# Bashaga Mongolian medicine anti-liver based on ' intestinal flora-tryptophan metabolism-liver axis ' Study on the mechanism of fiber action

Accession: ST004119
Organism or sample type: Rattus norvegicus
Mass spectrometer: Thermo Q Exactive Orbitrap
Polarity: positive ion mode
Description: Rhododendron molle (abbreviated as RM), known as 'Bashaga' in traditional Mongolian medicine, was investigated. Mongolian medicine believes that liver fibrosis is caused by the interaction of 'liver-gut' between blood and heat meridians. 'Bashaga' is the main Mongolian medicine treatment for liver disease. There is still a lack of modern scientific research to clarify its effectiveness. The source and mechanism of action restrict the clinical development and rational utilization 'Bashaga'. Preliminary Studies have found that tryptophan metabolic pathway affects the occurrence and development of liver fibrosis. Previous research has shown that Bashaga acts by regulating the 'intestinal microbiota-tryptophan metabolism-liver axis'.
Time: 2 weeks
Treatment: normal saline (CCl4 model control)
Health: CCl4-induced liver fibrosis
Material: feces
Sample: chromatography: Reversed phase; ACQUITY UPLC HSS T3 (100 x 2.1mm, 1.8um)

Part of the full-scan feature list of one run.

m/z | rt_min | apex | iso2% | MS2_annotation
277.216 | 9.81 | 5.0e6 | - | C18H29O2+
291.232 | 9.81 | 2.3e6 | - | C19H31O2+
326.306 | 9.85 | 2.7e7 | - |
331.225 | 9.85 | 9.8e6 | - |
394.317 | 9.85 | 3.2e6 | - | C20H44NO6+
295.263 | 9.92 | 2.9e7 | 2 |
263.237 | 9.92 | 1.7e7 | - |
245.227 | 9.92 | 5.4e6 | - | C18H29+
409.347 | 9.95 | 3.9e6 | - | C29H45O+
427.357 | 9.95 | 3.7e6 | - | C29H47O2+
112.018 | 10.06 | 1.6e7 | - |
131.163 | 10.06 | 6.6e6 | - |
329.248 | 10.06 | 2.2e6 | - |
256.264 | 10.10 | 4.4e6 | - |
481.366 | 10.10 | 3.3e6 | - |
375.326 | 10.14 | 1.6e7 | - |
181.015 | 10.14 | 7.3e6 | - |
393.336 | 10.14 | 6.5e6 | - | C25H45O3+
393.300 | 10.14 | 5.4e6 | - |
338.342 | 10.14 | 3.0e6 | - | C22H44NO+
313.274 | 10.17 | 2.6e6 | - |
423.362 | 10.21 | 4.0e7 | 5 |
567.405 | 10.21 | 9.9e6 | - |
441.373 | 10.21 | 8.7e6 | - |
144.982 | 10.21 | 4.0e6 | - |
448.295 | 10.21 | 3.6e6 | - |
405.352 | 10.21 | 3.6e6 | - |
409.310 | 10.21 | 2.6e6 | - | C28H41O2+
217.195 | 10.21 | 2.3e6 | - | C16H25+
311.258 | 10.24 | 9.4e6 | - |
132.531 | 10.24 | 5.0e6 | - |
279.232 | 10.24 | 4.5e6 | - |
333.240 | 10.24 | 4.4e6 | - |
156.991 | 10.24 | 3.4e6 | - |
305.248 | 10.28 | 3.8e6 | - |
113.017 | 10.31 | 3.0e6 | - |
111.021 | 10.35 | 5.2e7 | - |
411.362 | 10.35 | 6.8e6 | - | C29H47O+
111.522 | 10.35 | 4.6e6 | - |
393.352 | 10.35 | 4.0e6 | - |
183.010 | 10.35 | 2.8e6 | - |
394.332 | 10.35 | 2.1e6 | - |
139.988 | 10.38 | 3.1e7 | 40 |
112.018 | 10.38 | 2.0e7 | - |
131.534 | 10.38 | 1.1e7 | - |
113.964 | 10.38 | 4.8e6 | - |
282.279 | 10.38 | 2.1e6 | - |
154.990 | 10.42 | 2.1e7 | - |
184.986 | 10.42 | 5.5e6 | 39 |
205.017 | 10.42 | 5.1e6 | 81 |
256.264 | 10.42 | 2.2e6 | - | C16H34NO+
357.300 | 10.45 | 1.7e7 | - |
339.290 | 10.45 | 1.5e7 | - | C21H40O4 [M+H-H2O]+
265.253 | 10.45 | 9.4e6 | - | C18H33O+
337.167 | 10.45 | 5.7e6 | 40 |
521.385 | 10.45 | 2.3e6 | - |
169.978 | 10.49 | 4.9e6 | - |
138.996 | 10.49 | 2.5e6 | - |
110.021 | 10.53 | 6.4e7 | - |
311.258 | 10.53 | 1.2e7 | - |
499.340 | 10.53 | 1.0e7 | - |
182.985 | 10.53 | 8.2e6 | - |
110.522 | 10.53 | 5.6e6 | - |
497.361 | 10.53 | 5.2e6 | - |
279.232 | 10.53 | 4.9e6 | - | C18H31O2+
459.347 | 10.53 | 4.0e6 | - | C29H47O4+
499.371 | 10.53 | 3.5e6 | - |
163.991 | 10.53 | 2.2e6 | - |
270.279 | 10.56 | 3.8e6 | - |
501.298 | 10.56 | 3.7e6 | - |
477.359 | 10.56 | 3.3e6 | - |
369.298 | 10.56 | 2.5e6 | - |
483.366 | 10.56 | 2.4e6 | - |
112.018 | 10.60 | 1.6e7 | - |
621.470 | 10.60 | 8.4e6 | - |
892.657 | 10.60 | 4.1e6 | - | C44H94NO16+
457.823 | 10.60 | 3.3e6 | - |
455.346 | 10.60 | 3.2e6 | - |
848.630 | 10.63 | 6.6e6 | 14 | C42H90NO15+
442.168 | 10.63 | 5.0e6 | 93 |
283.263 | 10.67 | 5.9e6 | - |
315.290 | 10.67 | 5.4e6 | - | C19H39O3+
484.353 | 10.67 | 2.1e6 | - |
297.279 | 10.70 | 1.9e8 | 2 |
265.253 | 10.70 | 3.8e7 | - | C18H34O2 [M+H-H2O]+
336.290 | 10.70 | 1.8e7 | - | C21H38NO2+
247.242 | 10.70 | 1.2e7 | - | C18H31+
131.163 | 10.70 | 1.1e7 | - |
804.604 | 10.70 | 8.4e6 | 11 |
809.558 | 10.70 | 4.0e6 | - |
760.578 | 10.74 | 1.1e7 | - |
765.532 | 10.74 | 4.2e6 | - |
109.023 | 10.74 | 3.5e6 | - |
483.382 | 10.74 | 2.3e6 | - |
200.228 | 10.74 | 2.1e6 | - |
716.552 | 10.77 | 8.3e6 | 12 |
721.506 | 10.77 | 2.7e6 | - |
672.526 | 10.81 | 1.0e7 | 8 |
591.460 | 10.81 | 3.4e6 | - |
677.481 | 10.81 | 3.1e6 | - |
569.478 | 10.81 | 2.7e6 | - |
146.118 | 10.84 | 4.6e6 | - | C7H16NO2+
124.087 | 10.88 | 3.3e7 | - | C6H10N3+
628.500 | 10.88 | 9.8e6 | 8 |
273.258 | 10.88 | 4.5e6 | - | C20H33+
633.454 | 10.88 | 2.5e6 | - |
313.274 | 10.91 | 2.2e7 | - |
335.256 | 10.91 | 1.1e7 | - |
299.258 | 10.91 | 1.0e7 | - |
584.474 | 10.91 | 8.9e6 | - |
281.248 | 10.91 | 4.0e6 | - |
589.429 | 10.91 | 2.6e6 | - |
263.237 | 10.91 | 2.3e6 | - |
411.362 | 10.95 | 7.8e7 | 5 | C29H47O+
393.352 | 10.95 | 1.4e7 | - |
328.321 | 10.95 | 1.3e7 | - |
540.448 | 10.95 | 5.6e6 | - | C28H62NO8+
217.195 | 10.95 | 4.3e6 | - | C16H25+
189.164 | 10.95 | 4.3e6 | - | C14H21+
193.159 | 10.95 | 2.3e6 | - |
177.164 | 10.95 | 2.2e6 | - |
496.421 | 10.98 | 4.0e6 | - |
452.395 | 10.98 | 2.4e6 | - |
457.350 | 10.98 | 2.4e6 | - |
501.376 | 10.98 | 2.1e6 | - |
468.322 | 11.02 | 4.1e6 | - |
446.339 | 11.02 | 3.8e6 | - |
483.308 | 11.02 | 2.8e6 | - |
284.295 | 11.02 | 2.7e6 | - |
308.295 | 11.06 | 6.4e6 | - |
485.361 | 11.13 | 1.2e7 | - |
645.471 | 11.13 | 3.6e6 | - |
677.497 | 11.16 | 4.0e6 | - |
409.347 | 11.23 | 1.8e7 | - | C29H45O+
427.357 | 11.23 | 1.7e7 | 5 | C29H47O2+
403.357 | 11.23 | 3.3e6 | - | C27H47O2+
647.486 | 11.23 | 2.5e6 | - |
421.368 | 11.23 | 2.1e6 | - | C27H49O3+
406.329 | 11.27 | 7.0e6 | - |
338.342 | 11.27 | 4.0e6 | - | C22H44NO+
445.368 | 11.27 | 2.8e6 | - | C29H49O3+
378.337 | 11.27 | 2.3e6 | - | C24H44NO2+
293.248 | 11.52 | 6.8e6 | - | C19H33O2+
459.347 | 11.59 | 2.4e7 | - | C29H47O4+
124.087 | 11.59 | 2.3e7 | - | C6H10N3+
144.982 | 11.59 | 7.3e6 | - |
411.362 | 11.59 | 3.0e6 | - | C29H47O+
123.079 | 11.59 | 3.0e6 | - |
425.378 | 11.63 | 4.2e6 | - | C30H49O+
102.092 | 11.66 | 2.4e6 | - | C5H12NO+
346.311 | 11.70 | 3.8e6 | - |
433.285 | 11.73 | 3.1e7 | 4 |
432.277 | 11.73 | 7.0e6 | - |
409.347 | 11.73 | 4.9e6 | - | C29H45O+
417.254 | 11.73 | 4.0e6 | - |
200.228 | 11.73 | 2.2e6 | - |
284.295 | 11.84 | 4.7e7 | - |
407.368 | 11.87 | 6.5e6 | - | C30H47+
465.371 | 11.87 | 5.8e6 | - |
312.326 | 11.87 | 2.6e6 | - |
144.982 | 11.91 | 9.8e6 | - |
112.018 | 12.02 | 9.1e6 | - |
310.311 | 12.02 | 3.1e6 | - |
124.087 | 12.05 | 9.8e7 | - |
123.079 | 12.05 | 2.0e7 | - |
107.967 | 12.05 | 2.8e6 | - |
112.051 | 12.05 | 2.2e6 | - |
139.988 | 12.09 | 1.7e7 | - |
141.984 | 12.12 | 6.5e6 | - |
295.263 | 12.23 | 3.0e6 | - |
352.285 | 12.23 | 2.6e6 | - | C21H38NO3+
326.342 | 12.30 | 2.6e6 | - |
112.018 | 12.34 | 9.8e6 | - |
427.357 | 12.34 | 8.8e6 | - |
605.475 | 12.34 | 8.6e6 | - |
131.534 | 12.34 | 6.3e6 | - |
583.493 | 12.34 | 5.0e6 | - |
446.373 | 12.34 | 4.1e6 | - |
132.531 | 12.34 | 2.7e6 | - |
468.357 | 12.34 | 2.1e6 | - |
310.310 | 12.45 | 3.4e6 | - |
445.368 | 12.48 | 9.7e6 | - | C29H49O3+
107.967 | 12.55 | 2.7e6 | - |
124.087 | 12.59 | 4.0e7 | - | C6H10N3+
393.298 | 12.59 | 1.0e7 | - |
415.357 | 12.59 | 3.1e6 | - | C28H47O2+
371.316 | 12.59 | 2.7e6 | - | Di(2-ethylhexyl) adipate, C22H42O4 [M+H]+
437.339 | 12.62 | 2.5e6 | - |
397.347 | 12.62 | 2.3e6 | - | C28H45O+
110.021 | 12.70 | 6.3e6 | - |
123.079 | 12.73 | 2.1e7 | 7 |
125.091 | 12.73 | 7.9e6 | - |
144.982 | 12.80 | 1.0e7 | - |
437.339 | 12.88 | 2.2e6 | - |
